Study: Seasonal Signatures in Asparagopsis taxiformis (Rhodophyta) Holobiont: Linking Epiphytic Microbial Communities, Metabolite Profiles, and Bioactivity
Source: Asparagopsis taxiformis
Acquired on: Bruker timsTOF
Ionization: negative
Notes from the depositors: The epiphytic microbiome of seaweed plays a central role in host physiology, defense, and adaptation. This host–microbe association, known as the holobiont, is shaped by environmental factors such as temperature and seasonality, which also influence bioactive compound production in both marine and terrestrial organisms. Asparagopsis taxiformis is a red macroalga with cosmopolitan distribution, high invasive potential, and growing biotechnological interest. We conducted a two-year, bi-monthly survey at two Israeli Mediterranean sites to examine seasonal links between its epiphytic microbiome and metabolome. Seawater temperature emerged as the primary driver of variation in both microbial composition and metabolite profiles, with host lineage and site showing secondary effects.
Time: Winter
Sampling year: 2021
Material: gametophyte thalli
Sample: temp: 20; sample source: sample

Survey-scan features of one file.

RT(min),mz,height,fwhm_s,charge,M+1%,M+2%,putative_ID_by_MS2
9.18,611.545,9.5e3,7,1,38,-,
9.18,787.468,3.6e3,7,-,-,-,
9.18,349.237,3.4e3,11,-,-,-,
9.21,737.452,9.0e4,5,1,38,13,
9.21,563.399,1.4e4,9,1,35,11,
9.21,921.390,5.6e3,7,-,-,-,
9.21,676.273,4.9e3,38,1,30,-,
9.21,869.510,4.4e3,12,1,55,-,
9.24,700.325,2.6e4,25,1,32,7,
9.24,295.265,1.5e4,10,1,18,-,
9.24,649.433,1.4e4,5,-,-,-,
9.24,635.417,9.0e3,5,-,-,-,
9.24,575.399,8.0e3,9,-,-,-,
9.24,516.288,4.4e3,27,1,37,-,
9.24,841.605,3.7e3,42,-,-,-,
9.24,735.482,3.5e3,7,-,-,-,
9.27,695.313,1.7e4,5,-,-,-,
9.27,681.298,1.0e4,5,-,-,-,
9.27,499.365,7.4e3,8,-,-,-,
9.27,680.318,4.2e3,28,-,-,-,
9.30,686.309,4.8e4,26,-,-,-,
9.30,763.468,2.2e4,6,1,41,-,
9.30,813.483,3.7e3,6,-,-,-,
9.30,947.405,3.1e3,8,-,-,-,
9.33,408.268,2.5e4,69,-,-,-,
9.33,415.307,1.0e4,8,-,-,-,
9.33,526.345,7.9e3,13,2,72,-,
9.35,691.483,7.2e3,11,1,44,-,
9.38,467.287,2.3e4,59,-,-,-,
9.38,789.484,1.0e4,8,1,43,-,
9.40,589.415,1.3e4,8,1,41,-,
9.40,454.274,8.2e3,37,-,-,-,
9.43,839.499,9.4e4,6,1,49,17,
9.43,997.422,1.7e4,9,1,53,20,
9.43,577.415,1.3e4,8,1,38,-,
9.43,451.322,8.1e3,6,-,-,-,
9.46,269.249,1.0e5,8,1,20,2,
9.48,468.289,8.4e3,54,-,-,-,
9.48,873.460,7.3e3,8,1,54,-,
9.48,307.265,3.3e3,15,-,-,-,
9.48,455.272,3.0e3,43,-,-,-,
9.51,453.271,2.7e4,35,-,-,-,
9.53,949.421,2.2e4,5,1,47,-,
9.53,305.249,4.0e3,7,-,-,-,
9.56,591.431,3.2e4,7,1,35,-,
9.59,765.483,8.0e5,6,1,43,15,
9.59,658.278,2.5e4,11,1,26,-,
9.59,242.177,2.3e4,13,-,-,-,C13H24NO3-
9.59,672.294,9.9e3,11,1,28,-,
9.62,603.430,1.3e4,9,1,45,-,
9.62,715.458,3.0e3,14,1,54,-,
9.65,791.498,9.5e4,7,1,43,15,
9.65,841.513,1.0e4,11,1,49,-,
9.65,717.473,5.0e3,55,-,-,-,
9.65,575.433,4.8e3,7,-,-,-,
9.68,157.124,1.2e4,13,-,-,-,
9.68,925.410,3.2e3,11,1,43,-,
9.71,561.420,5.8e3,7,-,-,-,
9.74,295.265,1.2e5,9,1,22,-,
9.77,779.499,9.6e3,6,-,-,-,
9.77,439.380,6.4e3,11,1,32,-,
9.77,605.445,4.3e3,11,-,-,-,
9.80,369.301,1.4e5,9,1,24,-,
9.80,429.338,2.0e4,7,-,-,-,
9.80,415.322,6.9e3,6,-,-,-,
9.84,459.327,1.5e4,15,1,44,-,
9.84,505.333,5.1e3,13,1,43,-,
9.87,339.327,4.1e5,11,1,23,3,
9.87,575.435,1.7e4,8,-,-,-,
9.87,669.623,7.7e3,11,1,53,-,
9.90,658.278,4.0e4,9,1,32,-,
9.90,672.294,1.5e4,11,1,29,-,
9.90,676.280,8.8e3,16,1,38,32,
9.90,187.098,5.0e3,11,-,-,-,
9.90,496.283,4.9e3,16,1,36,-,
9.90,488.258,3.6e3,11,-,-,-,
9.90,405.037,3.2e3,14,-,-,-,
9.93,686.309,2.0e5,14,1,30,5,
9.93,700.325,7.0e4,14,1,32,6,
9.93,516.289,1.3e4,14,1,29,-,
9.93,640.303,9.6e3,14,1,33,-,
9.93,476.276,5.9e3,16,1,30,-,
9.93,391.022,5.3e3,14,-,-,-,
9.93,666.304,3.8e3,14,-,-,-,
9.93,556.302,3.6e3,17,-,-,-,
9.93,332.297,3.2e3,17,-,-,-,
9.93,480.378,3.0e3,19,-,-,-,
9.96,283.265,5.4e5,7,1,19,2,
9.96,613.561,1.0e4,8,-,-,-,
9.99,793.515,9.0e4,6,1,47,17,
10.01,365.343,1.1e4,12,1,27,-,
10.01,819.530,7.2e3,6,-,-,-,
10.04,383.354,4.3e3,6,-,-,-,
10.04,361.254,4.0e3,10,-,-,-,
10.04,741.516,3.4e3,10,-,-,-,
10.06,309.280,1.3e4,9,1,24,-,
10.06,563.342,9.9e3,23,1,40,18,
10.06,479.375,9.2e3,21,-,-,-,
10.06,441.263,5.3e3,45,-,-,-,
10.09,429.338,1.8e4,7,-,-,-,
